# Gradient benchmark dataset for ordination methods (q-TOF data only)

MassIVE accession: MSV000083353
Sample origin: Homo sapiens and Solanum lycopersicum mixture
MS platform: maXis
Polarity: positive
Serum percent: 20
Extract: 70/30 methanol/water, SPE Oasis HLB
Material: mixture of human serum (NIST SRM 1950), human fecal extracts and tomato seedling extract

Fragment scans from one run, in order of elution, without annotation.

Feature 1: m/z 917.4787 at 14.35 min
291.0612=11
328.1525=15
329.1592=29
330.1588=13
360.1375=8
372.1690=8
400.1836=9
402.1827=100
403.1886=36
419.1871=12
472.1989=15
490.2063=8
564.2422=13
797.5207=10

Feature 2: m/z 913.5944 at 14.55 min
97.1045=6
187.0982=5
657.3370=6
658.3445=9
659.3585=6
752.4111=5
913.5832=100

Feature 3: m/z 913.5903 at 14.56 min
241.1936=5
301.1060=5
559.5052=6
657.3223=9
658.3600=6
659.3561=7
910.6429=5
913.5873=100

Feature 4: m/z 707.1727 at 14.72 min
184.0733=11
225.0635=5
285.0054=5
299.0595=8
300.0635=5
301.0613=4
355.0692=11
356.0690=10
357.0694=12
358.0610=4
359.0271=6
360.0281=8
431.0822=4
707.1689=100

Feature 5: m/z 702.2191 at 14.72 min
167.0546=16
184.0732=15
223.0629=44
225.0437=24
281.0510=12
285.0104=35
299.0622=47
300.0625=17
355.0691=100
356.0699=29
357.0687=12
359.0276=40
371.1008=18
429.0886=18

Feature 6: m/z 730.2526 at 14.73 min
161.1304=7
183.9986=7
184.0731=100
217.1928=8
233.1954=6
275.2014=12
283.9870=6
299.0660=7
361.0255=8
467.1094=7
505.3815=8
527.1705=7
686.4448=13
728.4567=7

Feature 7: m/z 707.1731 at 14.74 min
223.0621=5
225.0579=3
285.0085=5
299.0617=6
300.0620=3
301.0631=4
355.0695=7
356.0703=7
357.0678=12
358.0651=5
359.0301=4
360.0296=3
361.0263=6
707.1677=100

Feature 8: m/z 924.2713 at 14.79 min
223.0598=19
285.0089=16
297.0844=11
299.0633=44
355.0688=100
356.0755=22
357.0616=11
359.0281=40
360.0266=17
371.1032=30
372.1028=12
429.0906=28
445.1212=16
922.0081=31

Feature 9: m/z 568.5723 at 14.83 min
90.0941=7
102.0919=9
223.1097=6
283.2616=53
284.2962=100
285.3042=20
302.2897=6
310.3116=10
311.2943=88
312.2929=19
312.3239=72
313.3183=10
323.1492=7
568.5646=97

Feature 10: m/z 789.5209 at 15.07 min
95.0866=5
113.0613=5
161.1281=5
184.0725=100
185.0757=15
233.1694=5
335.2514=7
507.2910=5
511.2924=12
512.2893=7
533.2738=14
613.4788=8
786.5920=6
787.5188=11

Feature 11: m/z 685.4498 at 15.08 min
109.1016=100
263.2360=88
295.1628=59
337.1693=75
355.2607=90
429.2986=68
510.4957=59
573.5129=70
575.4526=64
575.4888=92
576.4946=87
683.5304=78

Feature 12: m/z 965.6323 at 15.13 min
93.0696=3
119.0838=3
251.1497=3
355.0736=3
681.3195=4
681.3727=4
682.3465=3
687.3971=5
803.5826=4
965.6228=100

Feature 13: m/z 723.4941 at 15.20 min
495.2631=17
496.2636=7
551.3298=20
552.3305=7
607.3912=12
608.3950=7
663.4484=7
685.4348=100
686.4346=19

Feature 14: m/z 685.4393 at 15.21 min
685.4352=100

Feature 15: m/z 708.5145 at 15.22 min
439.2032=21
495.2676=93
496.2701=22
551.2612=9
551.3297=100
552.3324=40
553.3381=7
597.4896=15
598.4918=7
607.3871=65
608.3973=37
663.4587=40
664.4532=14
665.4521=6

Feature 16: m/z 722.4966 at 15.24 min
439.2021=8
440.2050=5
495.2670=52
496.2660=15
551.3278=41
552.3317=19
607.3908=32
608.3946=12
663.4551=16
664.4585=5
685.4339=100

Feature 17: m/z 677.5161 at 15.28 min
375.2483=13
435.2857=12
439.2017=27
495.2112=9
495.2639=100
496.2776=10
551.3292=88
552.3343=14
590.4813=7
607.3961=70
608.3912=9
663.4525=46
675.5181=14
677.5065=56

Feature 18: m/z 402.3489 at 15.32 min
136.0512=34
137.0614=85
138.0676=48
147.1184=33
150.0670=41
177.0916=100
191.1079=13
191.1435=16
262.0496=27
271.1043=18
278.0796=35
291.0840=14
352.6776=17
402.3453=24

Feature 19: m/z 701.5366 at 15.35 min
125.0200=4
184.0723=10
323.2590=7
324.2623=5
401.2662=100
402.2688=30
495.2591=4
551.3245=5
599.4985=5
698.5439=15
699.5370=16
701.5360=81

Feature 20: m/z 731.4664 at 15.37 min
95.0842=6
134.9822=21
597.4865=9
598.4921=6
619.4659=25
620.4726=9
621.4817=13
647.4196=10
648.4254=6
686.4407=36
687.4411=100
688.4427=26
689.4396=5
731.4639=10

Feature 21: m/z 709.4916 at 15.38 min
439.2046=26
495.2665=100
496.2701=24
497.2693=6
551.3286=98
552.3333=33
553.3279=10
597.4857=15
598.4882=8
607.3909=80
608.3918=36
609.3964=9
663.4511=40
664.4564=20

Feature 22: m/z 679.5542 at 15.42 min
301.2521=19
357.2762=10
358.2844=12
439.2059=21
495.2665=83
496.2644=20
497.2691=11
551.3288=100
552.3289=31
607.3884=38
608.3958=18
663.4520=22
664.4658=11
677.5062=28

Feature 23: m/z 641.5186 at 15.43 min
165.0912=6
284.8080=6
292.2232=6
313.2772=6
323.2528=16
341.2370=12
358.2759=6
466.2298=6
639.4431=6
641.5109=100

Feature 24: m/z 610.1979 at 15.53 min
149.0462=25
167.0576=16
221.0832=27
239.0964=37
240.0965=16
285.0129=46
286.0085=12
299.0627=51
300.0653=15
344.9746=13
355.0709=100
356.0697=25
357.0659=17
418.9931=15

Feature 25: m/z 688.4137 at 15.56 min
685.4335=100
685.5485=7
686.4384=83
686.5569=5
688.4168=9

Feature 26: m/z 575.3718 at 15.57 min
118.9639=5
124.0091=13
209.0545=57
210.0591=8
334.1868=6
334.2415=33
352.2462=26
475.3511=100
476.3556=42
477.3657=12
516.3682=6
559.4575=6
572.0238=6
575.3713=12

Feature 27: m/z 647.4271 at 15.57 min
111.1193=7
135.1161=6
175.1467=6
365.3299=6
423.1688=11
476.3460=9
479.2320=15
519.3977=6
535.2952=14
536.3000=5
591.3472=12
593.3580=5
645.4460=8
647.4215=100

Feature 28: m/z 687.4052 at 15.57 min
685.4348=100
685.5545=6

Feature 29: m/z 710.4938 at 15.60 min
149.1336=16
263.2365=16
337.2702=19
495.2659=68
496.2720=35
551.3274=100
552.3334=31
597.4871=74
598.4854=28
599.5007=42
607.3898=68
608.3970=45
663.4517=48
664.4496=26

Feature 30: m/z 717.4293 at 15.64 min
402.2896=10
416.3040=15
497.2826=20
514.2455=13
669.4034=100
670.4077=64
671.4085=22
687.4058=17
688.4148=11
702.3990=87
703.4039=24
704.4125=12
715.5422=26
717.4275=19

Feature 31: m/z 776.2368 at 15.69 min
223.0647=33
225.0410=13
281.0532=14
285.0114=27
297.0836=12
299.0613=63
300.0634=19
341.0142=14
355.0687=100
356.0696=35
357.0633=14
359.0302=50
371.1010=32
429.0888=22

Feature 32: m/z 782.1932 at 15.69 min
146.9828=10
184.0746=26
223.0648=10
225.0607=8
299.0620=9
300.0577=7
301.0582=9
355.0711=8
356.0702=13
357.0669=24
358.0653=8
361.0298=6
372.1013=7
782.1882=100

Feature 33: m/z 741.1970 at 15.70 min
149.0456=22
167.0570=35
225.0446=35
239.0977=47
281.0502=24
299.0612=100
300.0616=35
301.0598=22
341.0151=23
344.9760=23
359.0274=72
415.0374=28
647.4188=22
739.5464=42

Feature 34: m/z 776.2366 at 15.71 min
223.0641=35
225.0439=14
281.0518=15
285.0095=29
299.0609=52
300.0616=17
355.0699=100
356.0695=37
357.0663=14
359.0284=45
360.0268=13
371.1014=24
372.1010=11
429.0880=21

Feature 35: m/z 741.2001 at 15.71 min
149.0444=14
167.0539=38
225.0441=18
239.0937=26
281.0510=28
285.0101=17
299.0608=100
300.0639=17
301.0606=12
344.9750=17
359.0280=52
415.0359=19
429.0870=14
739.5449=37

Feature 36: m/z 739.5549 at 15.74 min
149.0480=14
167.0569=36
221.0871=15
225.0382=18
239.0968=27
281.0536=19
299.0623=93
359.0294=46
415.0414=17
454.2952=15
461.2860=41
583.3168=14
647.4228=16
739.5503=100

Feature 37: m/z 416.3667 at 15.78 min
119.0867=4
122.0723=5
150.0690=18
151.0752=100
152.0808=13
177.0915=4
191.1067=27
192.1090=6
416.3627=14

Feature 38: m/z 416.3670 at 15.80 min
150.0678=18
151.0758=100
152.0806=18
177.0884=5
191.1063=22
416.3653=13

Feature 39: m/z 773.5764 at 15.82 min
117.0892=5
197.0858=6
277.1785=12
299.0696=10
355.0649=19
359.0237=10
371.0979=8
415.2850=15
429.0868=6
703.3973=6
707.5205=5
717.4219=7
771.6431=5
773.5686=100

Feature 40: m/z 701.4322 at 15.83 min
83.0865=1
113.0610=1
119.0829=1
167.0172=1
184.0726=3
403.2878=2
499.3540=1
573.4991=1
643.5274=2
645.3636=1
671.3681=1
699.5285=2
699.6052=1
701.4307=100

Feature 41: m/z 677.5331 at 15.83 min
377.2642=100
378.2695=30
437.1889=9
493.2496=20
495.2635=26
549.3143=47
550.3184=22
551.3353=19
605.3675=43
606.3726=17
607.3823=19
661.4303=24
662.4309=10
677.5322=62

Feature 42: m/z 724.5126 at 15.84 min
495.2630=6
549.3120=12
550.3176=4
551.3237=9
552.3421=6
605.3762=10
606.3856=5
607.3960=10
661.4375=11
662.4375=5
685.4368=100
686.3673=4
686.4393=27

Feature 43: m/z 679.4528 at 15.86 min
377.2643=100
378.2657=26
493.2505=47
494.2523=10
495.2654=35
549.3117=68
550.3153=24
551.3220=22
605.3760=42
606.3856=18
607.3873=15
661.4415=27
662.4387=11
677.5316=88

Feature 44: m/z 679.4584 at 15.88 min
377.2646=100
378.2705=22
401.2688=15
439.2032=22
493.2482=23
495.2641=28
511.2590=19
549.3120=53
550.3126=16
551.3278=24
605.3779=38
607.3965=15
661.4299=21
677.5307=61

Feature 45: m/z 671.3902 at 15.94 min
137.0626=4
158.0838=3
165.1286=3
197.0745=4
297.1230=4
309.2344=5
329.1478=4
374.2749=3
377.2613=4
414.3017=10
547.3854=3
669.4539=3
671.3803=100

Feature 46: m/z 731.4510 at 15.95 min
134.9814=100
135.1139=10
451.2324=11
453.2242=16
597.4771=38
598.4844=16
599.5037=31
600.4993=12
619.4643=79
620.4741=43
621.4871=28
687.4400=28
729.4455=26
731.4549=51

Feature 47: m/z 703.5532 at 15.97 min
179.0641=4
184.0716=11
403.2838=41
404.2906=5
573.4874=4
701.4355=100
701.5231=5
703.5507=25

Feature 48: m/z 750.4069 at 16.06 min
123.1155=6
148.9962=28
156.9635=6
181.0829=5
475.2147=7
599.4938=6
621.4733=8
627.4578=8
709.3785=100
710.3855=44
711.3802=51
712.3917=18
747.4955=5
748.5078=8

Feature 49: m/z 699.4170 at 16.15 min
95.0881=5
115.1146=4
184.0807=6
233.1712=4
277.1088=5
371.2704=4
419.2665=5
573.4752=6
627.5361=5
629.4258=4
630.4819=5
697.4487=5
697.5315=43
699.4128=100

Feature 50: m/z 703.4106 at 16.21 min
277.0689=6
483.2265=18
573.4864=6
646.3660=11
647.3524=6
671.3104=7
671.3861=100
672.3876=43
673.3875=13
685.3995=20
686.4114=7
700.4195=14
701.4338=48
703.4117=30

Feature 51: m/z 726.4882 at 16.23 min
535.2979=5
591.3561=7
592.3616=6
599.4984=11
647.4250=30
648.4305=10
685.4349=100
686.4373=47
687.4504=9

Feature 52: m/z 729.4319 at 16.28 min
134.9818=11
429.2329=5
451.2250=8
597.4901=14
619.4637=14
620.4727=11
647.4233=11
648.4236=5
683.4185=11
684.4341=5
685.4328=100
686.4401=63
687.4462=20
729.4284=80

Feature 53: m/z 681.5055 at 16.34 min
401.1833=9
401.2671=100
402.2729=28
403.2879=7
439.2126=8
495.2569=15
495.2791=19
551.3273=25
552.3203=8
607.3886=13
609.3848=7
622.4965=8
663.4414=7
681.5089=87

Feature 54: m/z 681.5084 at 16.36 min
401.2656=100
402.2696=28
495.2705=7
681.5045=85

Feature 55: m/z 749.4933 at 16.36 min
148.9747=5
148.9991=35
401.2673=77
402.2673=23
467.2543=8
599.5100=10
621.4877=16
681.5043=100
682.5094=35
683.5123=13
709.3759=42
710.3788=21
711.3792=14
747.4894=19

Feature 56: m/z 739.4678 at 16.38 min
189.0007=5
333.1653=4
363.1946=5
401.2629=85
402.2706=21
459.2776=5
480.1971=5
501.3367=4
647.4174=6
681.5034=100
682.4061=5
682.5151=52
683.5093=12
737.4977=7

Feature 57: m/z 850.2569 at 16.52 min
167.0563=18
223.0661=24
225.0460=20
281.0514=17
297.0825=13
299.0635=57
300.0609=15
355.0693=100
356.0689=41
357.0657=21
359.0248=46
360.0264=19
371.0997=45
429.0912=26

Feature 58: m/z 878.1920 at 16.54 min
211.0230=9
359.0571=27
360.0610=15
433.0756=26
434.0728=19
467.0998=46
468.0997=9
469.1007=15
541.0557=10
541.1205=100
542.1224=59
543.1238=25
615.1457=18
616.1477=12

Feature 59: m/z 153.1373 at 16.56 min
96.0672=5
97.0829=7
98.0830=4
110.0858=5
111.0932=9
125.1087=18
153.1386=100

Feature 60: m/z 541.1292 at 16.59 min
123.0391=20
150.0683=22
200.9608=23
237.1074=22
256.2615=100
283.2723=28
284.2942=52
311.2924=50
312.2951=22
343.1863=23

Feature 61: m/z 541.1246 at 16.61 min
106.9734=4
209.0851=3
240.0928=4
256.2632=21
264.2713=6
283.0495=4
283.2603=8
284.2934=11
301.0660=3
302.0609=5
311.2899=6
312.2903=4
539.2684=4
541.1191=100

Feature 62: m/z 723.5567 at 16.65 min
148.9966=51
175.1350=7
361.2747=14
445.2881=31
465.2325=10
495.2621=15
573.4723=10
595.4644=14
596.4677=7
685.3404=9
685.4353=100
686.4437=13
721.4572=10
723.5521=90

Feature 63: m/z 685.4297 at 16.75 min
111.1206=3
165.1692=2
169.0295=2
325.1662=2
349.1612=2
574.4865=4
683.5240=3
685.4365=100

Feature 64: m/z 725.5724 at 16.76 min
148.9969=9
363.2858=10
597.4767=5
599.5028=4
685.3641=6
685.4356=100
686.3138=4
686.4418=48
687.4405=8
723.4968=6
723.5605=26
725.5671=85

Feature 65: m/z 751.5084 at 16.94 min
91.0555=5
156.9628=5
325.2079=5
401.2653=99
402.2681=22
403.2749=8
622.4841=7
625.4446=7
683.3748=5
683.5200=100
684.5205=45
685.5159=10
709.3857=13
711.3738=8
